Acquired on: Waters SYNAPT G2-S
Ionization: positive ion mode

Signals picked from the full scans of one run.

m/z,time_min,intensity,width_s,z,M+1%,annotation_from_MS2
151.076,5.01,3.0e3,21,-,-,
298.051,5.01,2.4e3,20,-,-,
125.097,5.01,2.1e3,20,-,-,
370.223,5.01,2.0e3,20,-,-,
297.168,5.09,4.4e3,13,-,-,
409.183,5.09,2.9e3,16,-,-,
181.087,5.09,2.8e3,28,-,-,
268.911,5.15,4.0e3,92,-,-,
208.944,5.15,2.1e3,92,-,-,
407.166,5.15,1.9e3,12,-,-,
195.913,5.23,5.1e3,101,-,-,
190.934,5.23,4.9e3,104,-,-,
363.106,5.28,5.6e3,15,-,-,
191.941,5.28,2.1e3,173,-,-,
463.158,5.34,1.0e5,12,1,19,
151.076,5.34,2.4e4,12,-,-,
240.065,5.34,1.0e4,12,-,-,
247.133,5.34,9.0e3,12,-,-,
113.965,5.34,4.6e3,254,-,-,
265.143,5.34,4.4e3,16,-,-,
223.095,5.42,2.8e3,16,-,-,
254.024,5.42,2.0e3,13,-,-,
137.988,5.48,5.4e3,234,-,-,
401.179,5.48,2.1e3,20,-,-,
286.202,5.56,6.4e4,16,1,15,
407.168,5.56,4.1e3,16,-,-,
247.097,5.61,1.2e4,28,-,-,
308.184,5.61,7.7e3,16,-,-,
328.212,5.61,2.9e3,31,-,-,
310.202,5.69,5.4e4,15,1,17,
452.192,5.69,3.9e3,20,-,-,
369.152,5.81,2.2e4,15,1,17,
267.122,5.81,7.8e3,23,-,-,
409.182,5.81,4.0e3,28,-,-,
387.163,5.81,3.1e3,24,-,-,
416.265,5.81,2.8e3,17,-,-,
611.324,5.81,2.2e3,15,-,-,
331.228,5.89,5.4e4,32,1,20,
303.087,5.89,3.2e4,13,-,-,
463.158,5.89,1.1e4,13,1,25,
349.238,5.89,9.3e3,12,-,-,
341.121,5.89,5.8e3,17,-,-,
298.201,5.89,5.4e3,17,1,20,
423.164,5.89,4.0e3,20,-,-,
437.215,5.89,3.2e3,25,-,-,
372.238,5.89,2.9e3,20,-,-,
581.233,5.89,2.7e3,37,-,-,
247.133,5.89,2.4e3,25,-,-,
440.168,5.89,2.3e3,17,-,-,
330.228,5.95,1.0e5,13,1,20,
288.217,5.95,2.8e4,13,-,-,
469.204,5.95,1.4e4,21,-,-,
450.176,5.95,1.2e4,29,-,-,
269.136,5.95,3.8e3,36,-,-,
295.206,5.95,3.5e3,32,-,-,
229.143,5.95,2.4e3,17,-,-,
467.189,5.95,2.0e3,25,-,-,
253.144,6.03,2.8e4,17,-,-,
314.223,6.03,2.6e4,17,-,-,
455.226,6.03,1.9e4,25,-,-,
435.199,6.03,1.8e4,17,-,-,
275.126,6.03,1.0e4,21,-,-,
123.118,6.03,6.1e3,17,-,-,
165.092,6.03,4.4e3,32,-,-,
201.165,6.03,4.3e3,20,-,-,
310.202,6.08,1.2e6,17,1,16,
251.128,6.08,3.0e4,17,1,14,
273.110,6.08,1.1e4,17,-,-,
332.184,6.08,9.2e3,20,-,-,
453.209,6.08,6.0e3,37,1,24,
361.090,6.08,5.8e3,17,-,-,
455.188,6.08,5.7e3,17,1,23,
249.112,6.08,5.4e3,20,-,-,
385.147,6.08,5.2e3,17,-,-,
149.097,6.08,4.3e3,34,-,-,
121.102,6.08,4.2e3,34,-,-,
131.086,6.08,3.8e3,29,-,-,
377.196,6.08,2.2e3,20,-,-,
300.217,6.17,6.4e5,12,-,-,
565.261,6.17,6.3e4,32,1,27,C27H42NaO11+
145.066,6.17,6.3e4,15,-,-,
241.144,6.17,2.2e4,17,-,-,
115.055,6.17,1.6e4,15,-,-,
163.076,6.17,9.6e3,29,-,-,
282.112,6.17,7.9e3,20,-,-,
117.070,6.17,7.0e3,15,-,-,
507.259,6.17,6.5e3,20,-,-,
563.246,6.17,6.3e3,15,1,41,
139.113,6.17,5.8e3,20,-,-,
347.222,6.17,5.7e3,15,-,-,
489.248,6.17,5.5e3,40,-,-,
291.119,6.17,5.3e3,17,-,-,
322.199,6.17,4.5e3,15,-,-,
119.086,6.17,4.4e3,15,-,-,
255.211,6.17,4.3e3,32,-,-,
217.159,6.17,3.6e3,20,-,-,
329.212,6.17,3.1e3,15,-,-,
219.138,6.17,2.0e3,29,-,-,
457.204,6.22,8.1e4,12,-,-,
330.228,6.22,2.3e4,17,-,-,
475.247,6.22,1.8e4,12,-,-,
223.169,6.22,6.2e3,17,-,-,
479.185,6.22,4.1e3,20,-,-,
409.147,6.22,3.3e3,24,-,-,
161.097,6.22,2.7e3,29,-,-,
187.149,6.22,2.1e3,41,-,-,
381.190,6.22,2.1e3,12,-,-,
411.162,6.28,1.7e4,16,-,-,
477.173,6.28,1.7e4,29,-,-,
297.167,6.28,1.1e4,16,-,-,
437.180,6.28,7.5e3,16,-,-,
217.032,6.28,6.7e3,20,-,-,
235.132,6.28,5.5e3,20,-,-,
454.182,6.28,4.7e3,25,-,-,
281.173,6.28,4.0e3,12,-,-,
318.210,6.28,3.0e3,20,-,-,
261.148,6.28,2.7e3,20,-,-,
251.180,6.28,2.7e3,34,-,-,
181.087,6.28,2.0e3,20,-,-,
449.176,6.28,1.9e3,20,-,-,
237.110,6.36,1.5e4,17,-,-,
271.206,6.36,1.4e4,29,-,-,
289.220,6.36,1.3e4,24,-,-,
365.121,6.36,1.3e4,25,1,20,
253.195,6.36,1.3e4,17,-,-,
505.241,6.36,1.1e4,17,-,-,
358.259,6.36,1.1e4,24,-,-,
199.022,6.36,1.0e4,20,-,-,
233.118,6.36,7.6e3,17,-,-,
288.160,6.36,6.6e3,20,-,-,
133.102,6.36,5.9e3,25,-,-,
151.113,6.36,5.8e3,20,-,-,
465.248,6.36,4.2e3,29,-,-,
191.106,6.36,4.1e3,32,-,-,
229.142,6.36,4.0e3,24,-,-,
189.091,6.36,3.4e3,20,-,-,
354.228,6.36,2.9e3,29,-,-,
172.976,6.36,2.8e3,24,-,-,
105.071,6.36,2.3e3,49,-,-,
263.127,6.36,2.1e3,25,-,-,
232.998,6.36,1.9e3,32,-,-,
159.117,6.36,1.8e3,61,-,-,
367.137,6.42,5.5e4,17,1,16,
327.144,6.42,1.3e4,17,1,21,
349.126,6.42,1.2e4,22,-,-,
123.118,6.42,8.6e3,17,-,-,
389.119,6.42,7.3e3,24,1,20,
201.055,6.42,5.1e3,17,-,-,
293.136,6.42,5.1e3,54,1,20,
267.123,6.42,4.9e3,29,-,-,
275.128,6.42,4.5e3,12,-,-,
283.152,6.42,2.8e3,25,-,-,
349.199,6.42,2.6e3,25,-,-,
309.133,6.42,1.9e3,25,-,-,
356.244,6.50,6.3e4,20,1,21,
344.244,6.50,2.5e4,17,-,-,
413.178,6.50,2.0e4,17,1,22,
287.201,6.50,1.3e4,25,-,-,
372.274,6.50,8.5e3,20,-,-,
549.266,6.50,7.3e3,20,1,33,
338.139,6.50,5.4e3,17,-,-,
269.190,6.50,4.1e3,41,-,-,
265.142,6.50,3.8e3,22,-,-,
237.148,6.50,2.9e3,37,-,-,
145.102,6.50,2.5e3,78,-,-,
319.151,6.50,2.4e3,36,-,-,
335.184,6.50,2.3e3,22,-,-,
397.184,6.50,2.2e3,29,-,-,
130.051,6.50,2.0e3,17,-,-,
153.128,6.56,2.7e4,17,-,-,
529.262,6.56,1.8e4,17,-,-,
135.118,6.56,1.7e4,17,-,-,
439.194,6.56,1.2e4,17,-,-,
316.158,6.56,3.2e3,29,-,-,
334.203,6.56,3.1e3,13,-,-,
107.086,6.56,3.0e3,17,-,-,
425.179,6.56,2.9e3,13,-,-,
277.217,6.56,2.7e3,17,-,-,
177.091,6.56,2.7e3,34,-,-,
427.194,6.56,2.3e3,29,-,-,
109.102,6.56,2.1e3,44,-,-,
263.163,6.56,1.9e3,41,-,-,
451.194,6.64,1.5e4,15,1,21,
353.157,6.64,7.0e3,25,-,-,
448.306,6.64,5.1e3,20,-,-,
289.141,6.64,2.3e3,15,-,-,
275.163,6.64,2.3e3,15,-,-,
483.220,6.64,2.3e3,42,-,-,
235.170,6.64,2.1e3,15,-,-,
314.233,6.70,7.0e5,12,-,-,
338.233,6.70,5.0e4,12,1,20,
255.160,6.70,2.0e4,15,-,-,
607.309,6.70,7.5e3,17,-,-,
277.142,6.70,6.1e3,17,-,-,
295.152,6.70,4.9e3,20,-,-,
257.154,6.70,4.2e3,12,-,-,
326.233,6.70,3.1e3,12,-,-,
189.164,6.70,1.9e3,32,-,-,
355.264,6.76,1.1e4,20,1,28,
373.273,6.76,5.3e3,15,1,36,
